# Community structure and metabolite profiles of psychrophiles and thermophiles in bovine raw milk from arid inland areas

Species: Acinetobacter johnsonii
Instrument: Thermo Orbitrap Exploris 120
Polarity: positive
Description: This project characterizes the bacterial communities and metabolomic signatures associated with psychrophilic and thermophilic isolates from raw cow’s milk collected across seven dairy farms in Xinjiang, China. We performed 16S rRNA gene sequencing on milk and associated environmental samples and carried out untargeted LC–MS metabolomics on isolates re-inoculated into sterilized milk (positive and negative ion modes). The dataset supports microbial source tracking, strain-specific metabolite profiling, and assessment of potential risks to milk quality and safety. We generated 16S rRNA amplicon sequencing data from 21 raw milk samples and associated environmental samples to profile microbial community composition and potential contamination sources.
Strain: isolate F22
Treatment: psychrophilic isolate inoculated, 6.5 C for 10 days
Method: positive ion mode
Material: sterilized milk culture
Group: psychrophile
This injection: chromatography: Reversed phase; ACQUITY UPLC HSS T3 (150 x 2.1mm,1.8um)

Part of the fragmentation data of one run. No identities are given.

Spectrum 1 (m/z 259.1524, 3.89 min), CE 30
strong (>30%): 259.153
medium (5-30%): 62.019 90.903 102.092 123.117 202.108

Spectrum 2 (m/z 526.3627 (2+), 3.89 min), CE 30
strong (>30%): 123.117 184.170 202.108 284.187 334.729 375.768 376.269 385.271 476.319 485.287 567.365 585.377 868.555 869.559

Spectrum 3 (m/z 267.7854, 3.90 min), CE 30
strong (>30%): 143.095 193.139 202.109 245.151

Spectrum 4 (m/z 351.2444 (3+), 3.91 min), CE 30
strong (>30%): 123.117 193.139 202.108 334.730
medium (5-30%): 111.483 143.095 184.134 184.169 258.092 284.190 285.187 302.196 585.380 657.669

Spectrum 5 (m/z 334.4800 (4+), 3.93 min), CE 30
strong (>30%): 143.095 193.139 202.108
medium (5-30%): 284.188 285.183 302.198 306.548 407.604 485.288 508.568 552.593 760.619

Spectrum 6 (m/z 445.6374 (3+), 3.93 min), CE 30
strong (>30%): 184.172 202.108 234.179 284.187 284.685 334.729 385.278 408.863 558.647 576.365 585.381 1076.036

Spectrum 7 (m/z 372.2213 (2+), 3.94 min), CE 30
strong (>30%): 102.092 123.118 193.140
medium (5-30%): 89.060 129.055 154.161 202.108 216.123 251.670 346.151 360.166 501.565

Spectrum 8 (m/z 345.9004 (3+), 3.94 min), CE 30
strong (>30%): 123.117 202.109 334.728
medium (5-30%): 133.308 145.051 146.117 161.349 167.030 196.837

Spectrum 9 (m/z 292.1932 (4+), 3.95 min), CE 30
strong (>30%): 123.117 143.095 193.139 202.108 216.124
medium (5-30%): 143.596 145.050 159.066 184.133 227.140 243.148 245.150 302.197 416.230

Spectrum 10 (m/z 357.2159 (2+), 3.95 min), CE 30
strong (>30%): 123.117 202.108 216.124
medium (5-30%): 81.070 84.081 115.040 143.095 159.065 184.134 217.127 242.140 250.156 250.657 416.231

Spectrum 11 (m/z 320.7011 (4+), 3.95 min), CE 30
strong (>30%): 143.095 202.109 216.123 364.528

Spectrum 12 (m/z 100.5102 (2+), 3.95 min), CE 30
strong (>30%): 59.061 79.018
medium (5-30%): 55.840 56.965 70.013 75.364 83.113 107.735 135.894

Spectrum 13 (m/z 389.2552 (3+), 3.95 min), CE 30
strong (>30%): 123.118 130.825 143.095 181.116 184.135 193.140 202.109 216.125 767.863
medium (5-30%): 144.995 315.917

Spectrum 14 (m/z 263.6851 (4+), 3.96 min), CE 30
strong (>30%): 123.117 143.094 193.139 202.108 302.198
medium (5-30%): 114.566 124.121 145.050 193.641 227.140 245.150 284.187 324.219 345.240

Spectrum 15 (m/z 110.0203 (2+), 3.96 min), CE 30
strong (>30%): 77.999 87.004 89.507 98.512
medium (5-30%): 87.505 88.004 99.512 110.020 113.964 131.975 154.991

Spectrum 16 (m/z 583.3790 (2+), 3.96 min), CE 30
strong (>30%): 123.117 202.108 216.124 285.183
medium (5-30%): 184.170 215.463 283.491 284.187 441.256 992.621

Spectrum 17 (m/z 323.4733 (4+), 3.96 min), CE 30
strong (>30%): 171.126 202.108
medium (5-30%): 143.094 193.140 263.021 284.186 284.685 285.184 361.134 990.526

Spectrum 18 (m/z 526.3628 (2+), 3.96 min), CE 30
strong (>30%): 123.117 184.170 202.108 284.187 334.729 375.768 376.270 385.272 476.318 485.288 526.365 585.376 868.554 869.561

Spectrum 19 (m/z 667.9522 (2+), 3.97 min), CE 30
strong (>30%): 166.160 184.169 202.108 202.922 256.217 385.269 554.273 1151.728

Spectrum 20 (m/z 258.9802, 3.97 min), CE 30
strong (>30%): 57.070 81.070 102.092 123.117 143.096 171.126 202.108
medium (5-30%): 138.843

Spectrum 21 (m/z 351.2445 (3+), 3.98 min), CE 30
strong (>30%): 123.118 193.139 202.108 302.197
medium (5-30%): 140.145 193.642 203.113 284.185 324.215 334.729 345.241 485.288 616.528 851.105

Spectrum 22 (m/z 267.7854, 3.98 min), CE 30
strong (>30%): 143.095 193.140 202.108

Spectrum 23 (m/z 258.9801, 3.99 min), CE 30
strong (>30%): 138.733 143.094 171.126 202.109

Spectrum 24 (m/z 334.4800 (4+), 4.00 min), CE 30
strong (>30%): 193.139 202.109 302.197
medium (5-30%): 143.095 215.295 255.818 284.188 284.685 285.185 485.290 582.181

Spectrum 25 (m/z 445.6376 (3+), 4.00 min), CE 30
strong (>30%): 184.170 202.108 284.187 284.684 285.186 334.729 335.230 485.288 585.376
medium (5-30%): 234.180 320.508 335.730 364.600 586.388

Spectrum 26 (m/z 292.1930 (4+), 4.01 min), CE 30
strong (>30%): 123.117 143.095 193.139 202.108 216.124
medium (5-30%): 145.050 159.066 184.134 227.140 245.150 250.156 284.187 302.196 324.218

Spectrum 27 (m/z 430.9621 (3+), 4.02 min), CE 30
strong (>30%): 178.254 202.109 413.606 554.793

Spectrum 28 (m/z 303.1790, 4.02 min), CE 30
strong (>30%): 303.179
medium (5-30%): 102.091 103.096 123.118 211.252 274.211 295.999

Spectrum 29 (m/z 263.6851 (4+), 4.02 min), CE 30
strong (>30%): 123.117 143.095 193.139 202.108 302.198
medium (5-30%): 145.050 162.077 184.134 193.640 234.179 245.151 284.187 324.218 345.239

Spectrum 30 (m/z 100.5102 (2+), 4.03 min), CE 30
strong (>30%): 59.061 79.018
medium (5-30%): 55.055 57.557 60.045 67.510 70.013 70.397 88.023 95.586

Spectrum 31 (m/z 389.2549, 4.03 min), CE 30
strong (>30%): 102.092 123.118 143.095 174.935 202.109 216.123 228.257 234.180 347.311

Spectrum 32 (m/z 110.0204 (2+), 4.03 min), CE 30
strong (>30%): 77.999 87.004 89.507 98.512
medium (5-30%): 87.506 88.004 99.512 110.020 113.964 131.975 154.991

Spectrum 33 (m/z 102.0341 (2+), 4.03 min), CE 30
strong (>30%): 70.013 79.018
medium (5-30%): 56.965 58.505 59.061 67.510 81.521 88.023 90.526

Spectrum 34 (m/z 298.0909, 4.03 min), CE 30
strong (>30%): 298.092
medium (5-30%): 64.004 84.107

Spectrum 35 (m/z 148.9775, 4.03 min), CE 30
strong (>30%): 121.029 126.973
medium (5-30%): 51.940 121.039 136.860

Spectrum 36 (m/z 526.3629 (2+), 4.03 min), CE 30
strong (>30%): 123.117 184.170 202.109 284.186 334.728 375.768 376.269 385.271 476.318 485.287 526.365 585.374 868.558 869.554

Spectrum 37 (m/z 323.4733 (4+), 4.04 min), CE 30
strong (>30%): 143.094 171.126 202.108 284.686 302.200
medium (5-30%): 184.135 193.140 227.140 334.729 358.406 485.288 645.144 691.410

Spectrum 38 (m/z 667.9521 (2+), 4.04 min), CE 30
strong (>30%): 184.171 202.084 202.108 280.397 375.769 385.272 426.274 485.289 517.357 667.951 669.460 868.558 1049.819 1151.748

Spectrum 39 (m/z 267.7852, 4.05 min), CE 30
strong (>30%): 143.095 193.139 202.108
medium (5-30%): 145.050 156.102 234.179

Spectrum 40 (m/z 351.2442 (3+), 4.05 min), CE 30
strong (>30%): 123.117 143.095 193.140 202.108 485.286 899.781
medium (5-30%): 184.135 202.756 382.882 432.221 534.064 698.283

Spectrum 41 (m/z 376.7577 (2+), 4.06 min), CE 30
strong (>30%): 102.092 123.117 193.139 202.107 369.240
medium (5-30%): 113.022 122.775 128.836 169.768 193.639 230.829 302.198 585.377 740.934

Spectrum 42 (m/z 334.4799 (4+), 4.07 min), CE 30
strong (>30%): 193.139 202.108 302.198
medium (5-30%): 143.095 184.134 245.151 284.189 284.685 345.242 485.291 490.959 573.133 1107.350 1212.759

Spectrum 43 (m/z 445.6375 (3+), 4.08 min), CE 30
strong (>30%): 202.108 284.187 284.685 285.185 334.729 335.230 485.289 585.378
medium (5-30%): 170.125 207.029 361.781 385.270 520.099 535.576

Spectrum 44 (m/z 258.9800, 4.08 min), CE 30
strong (>30%): 57.070 58.065 81.070 102.092 123.117 143.095 171.126 202.108

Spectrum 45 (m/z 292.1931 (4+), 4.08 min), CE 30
strong (>30%): 123.118 139.337 143.095 194.923 202.108 216.126 493.553 531.554
medium (5-30%): 134.800 285.729

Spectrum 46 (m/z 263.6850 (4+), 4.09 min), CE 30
strong (>30%): 123.117 143.094 193.139 202.108 302.197
medium (5-30%): 114.566 145.050 184.134 193.640 203.111 245.151 284.187 324.219 345.239

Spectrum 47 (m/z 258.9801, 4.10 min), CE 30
strong (>30%): 143.095 145.050 171.127 202.108
medium (5-30%): 164.185 170.328 186.376 188.033

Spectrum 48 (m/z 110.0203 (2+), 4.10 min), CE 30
strong (>30%): 77.999 87.004 89.507 98.512
medium (5-30%): 87.506 88.004 99.512 110.020 113.964 131.975 154.991

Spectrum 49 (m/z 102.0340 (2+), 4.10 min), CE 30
strong (>30%): 70.013 79.018
medium (5-30%): 56.965 58.505 59.061 67.510 81.521 88.023 90.526
weak (<5%): 79.520 99.531 102.034

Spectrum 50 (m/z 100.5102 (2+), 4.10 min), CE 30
strong (>30%): 59.061 79.018 88.024
medium (5-30%): 58.131 60.045 61.629 70.013 72.045 73.916 83.182 90.527 132.299 184.712

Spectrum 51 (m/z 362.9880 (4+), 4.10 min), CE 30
strong (>30%): 150.165 193.139 202.109 535.075 607.617 620.775 836.594 1135.705 1167.832

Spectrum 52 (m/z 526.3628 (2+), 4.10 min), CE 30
strong (>30%): 123.118 166.160 184.171 202.109 284.184 285.181 334.729 375.769 419.353 485.287 526.359 585.381 675.130 868.557

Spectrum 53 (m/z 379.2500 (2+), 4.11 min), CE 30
strong (>30%): 84.607 89.060 133.087 207.449 236.228 273.603 368.369

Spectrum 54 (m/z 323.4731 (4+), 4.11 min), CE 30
strong (>30%): 171.126 202.108
medium (5-30%): 140.144 143.096 145.051 158.798 193.139 210.353 245.151 258.172 284.686 294.666 339.458 550.512

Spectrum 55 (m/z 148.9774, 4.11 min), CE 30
strong (>30%): 121.029 126.973
medium (5-30%): 67.935

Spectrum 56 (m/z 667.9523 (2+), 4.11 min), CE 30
strong (>30%): 184.171 202.109 284.186 375.767 385.273 476.318 517.358 517.849 667.957 868.553 1151.738 1152.760
medium (5-30%): 166.160 324.217

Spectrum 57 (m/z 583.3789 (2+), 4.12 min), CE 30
strong (>30%): 123.117 185.651 188.760 200.286 202.109 204.497 216.125 418.970 743.019

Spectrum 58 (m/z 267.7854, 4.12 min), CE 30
strong (>30%): 143.095 193.140 202.109
medium (5-30%): 145.050 156.201 195.468 221.090

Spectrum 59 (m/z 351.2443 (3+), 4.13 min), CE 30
strong (>30%): 123.117 202.109
medium (5-30%): 143.095 171.126 193.139 193.640 211.275 284.682 285.177 307.902 515.355 922.688

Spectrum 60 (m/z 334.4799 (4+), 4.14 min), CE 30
strong (>30%): 193.139 202.108 302.198
medium (5-30%): 143.095 154.801 161.582 234.178 284.189 284.684 345.241 367.761 415.481 481.447 485.285

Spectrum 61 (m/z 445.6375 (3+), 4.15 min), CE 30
strong (>30%): 202.108 284.187 284.684 285.186 334.729 485.286 585.375
medium (5-30%): 184.135 184.170 234.179 335.232 385.273 586.375 628.422

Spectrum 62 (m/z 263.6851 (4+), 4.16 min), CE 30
strong (>30%): 123.117 143.095 193.139 202.108 302.197
medium (5-30%): 113.067 276.892 322.303 488.032 565.886

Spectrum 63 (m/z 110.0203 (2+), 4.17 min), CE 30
strong (>30%): 77.999 87.004 89.507 98.512 110.020
medium (5-30%): 87.506 88.004 99.513 113.964 131.975 154.991
weak (<5%): 99.014 118.528

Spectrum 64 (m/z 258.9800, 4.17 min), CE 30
strong (>30%): 143.095 171.126 202.108 219.081

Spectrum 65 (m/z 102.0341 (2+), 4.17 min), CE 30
strong (>30%): 70.013 79.018
medium (5-30%): 56.965 58.505 67.510 81.521 88.023 90.526
weak (<5%): 59.061 99.531

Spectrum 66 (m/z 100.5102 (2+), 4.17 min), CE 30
strong (>30%): 59.061 79.018
medium (5-30%): 49.082 60.045 70.013 77.164 79.993 88.023 90.526 105.936 108.878

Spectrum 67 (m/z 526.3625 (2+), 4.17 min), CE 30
strong (>30%): 123.117 128.932 184.170 202.108 205.032 224.170 326.231 334.729 375.770 476.319 485.284 663.598 868.559 908.103

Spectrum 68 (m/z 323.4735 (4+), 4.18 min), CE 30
strong (>30%): 143.095 171.127 202.108
medium (5-30%): 184.135 193.140 247.078 258.170 284.186 284.685 302.201 303.208 329.498

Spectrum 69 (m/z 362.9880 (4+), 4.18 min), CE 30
strong (>30%): 184.134 202.108 216.123 284.685 420.977 774.301 822.817 1412.542

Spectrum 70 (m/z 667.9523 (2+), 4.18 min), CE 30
strong (>30%): 166.160 184.170 202.108 284.183 385.270 402.217 476.319 476.816 485.288 595.677 868.552 869.554 1151.734 1237.415

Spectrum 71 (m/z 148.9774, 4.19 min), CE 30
strong (>30%): 121.029 126.972
medium (5-30%): 59.062 60.892 66.967 81.908 108.045 121.039

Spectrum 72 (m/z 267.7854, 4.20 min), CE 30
strong (>30%): 143.095 145.051 193.139 202.109
medium (5-30%): 162.077 184.135 203.109 222.969 223.489

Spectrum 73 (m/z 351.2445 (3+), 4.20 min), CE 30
strong (>30%): 123.117 143.095 202.109 284.685 334.729
medium (5-30%): 222.793 372.246 983.295

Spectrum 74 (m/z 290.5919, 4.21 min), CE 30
strong (>30%): 201.496 202.109 222.101 227.808

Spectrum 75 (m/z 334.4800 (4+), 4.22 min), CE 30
strong (>30%): 193.140 202.108
medium (5-30%): 143.095 176.371 225.158 284.185 284.519 284.685 302.195 345.239

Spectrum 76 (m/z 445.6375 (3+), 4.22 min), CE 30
strong (>30%): 202.108 234.178 284.187 284.684 334.729 485.286 585.379
medium (5-30%): 184.134 184.171 193.139 285.186 335.229 385.269 586.380

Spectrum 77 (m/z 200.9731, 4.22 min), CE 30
strong (>30%): 57.070 58.065 114.972 140.144
medium (5-30%): 132.858 154.042 154.860

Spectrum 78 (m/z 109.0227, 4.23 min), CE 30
strong (>30%): 77.999 87.004
medium (5-30%): 42.034 86.007
weak (<5%): 96.010

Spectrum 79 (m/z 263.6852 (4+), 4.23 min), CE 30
strong (>30%): 123.117 143.093 160.964 193.139 193.640 202.109 253.763 441.227

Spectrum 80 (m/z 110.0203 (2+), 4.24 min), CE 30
strong (>30%): 77.999 87.004 89.507 98.512 110.020
medium (5-30%): 87.505 88.004 99.512 113.964 131.975 154.991
weak (<5%): 99.014 118.528

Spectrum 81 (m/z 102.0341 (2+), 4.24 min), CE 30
strong (>30%): 79.018 90.526 102.034
medium (5-30%): 56.965 58.505 59.061 67.510 70.013 81.521 85.029 88.023 99.531 110.542 111.039

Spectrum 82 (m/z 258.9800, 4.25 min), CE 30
strong (>30%): 143.095 145.050 161.561 171.127 191.309 202.109 245.154

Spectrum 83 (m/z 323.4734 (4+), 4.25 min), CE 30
strong (>30%): 143.095 171.126 202.108
medium (5-30%): 161.676 171.627 180.024 184.136 225.087 606.529

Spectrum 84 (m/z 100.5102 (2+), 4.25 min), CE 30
strong (>30%): 59.061
medium (5-30%): 46.191 47.293 49.128 56.965 60.045 70.013 72.068 79.018
weak (<5%): 56.050 126.268 161.685 175.519 200.170

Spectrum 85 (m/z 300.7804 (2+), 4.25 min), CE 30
strong (>30%): 140.144 460.412 486.431
medium (5-30%): 135.317 237.607 263.732 461.423

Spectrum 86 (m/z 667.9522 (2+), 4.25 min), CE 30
strong (>30%): 166.160 184.170 202.109 284.189 302.198 385.273 476.318 485.289 517.859 567.371 617.907 868.557 930.177 1152.726

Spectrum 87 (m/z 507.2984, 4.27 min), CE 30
strong (>30%): 100.112
medium (5-30%): 72.081

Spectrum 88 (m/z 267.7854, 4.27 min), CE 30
strong (>30%): 143.095 193.140 202.108
medium (5-30%): 188.644

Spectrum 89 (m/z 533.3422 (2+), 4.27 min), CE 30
strong (>30%): 133.086 176.941 309.902 321.490 456.030 924.180

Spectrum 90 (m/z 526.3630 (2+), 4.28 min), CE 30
strong (>30%): 129.139 168.192 202.108 309.238 582.192 865.886

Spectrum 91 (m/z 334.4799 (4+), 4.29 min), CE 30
strong (>30%): 143.095 193.139 202.108 302.198
medium (5-30%): 145.051 184.134 193.642 234.180 245.150 284.185 284.684 285.186 345.241 485.289
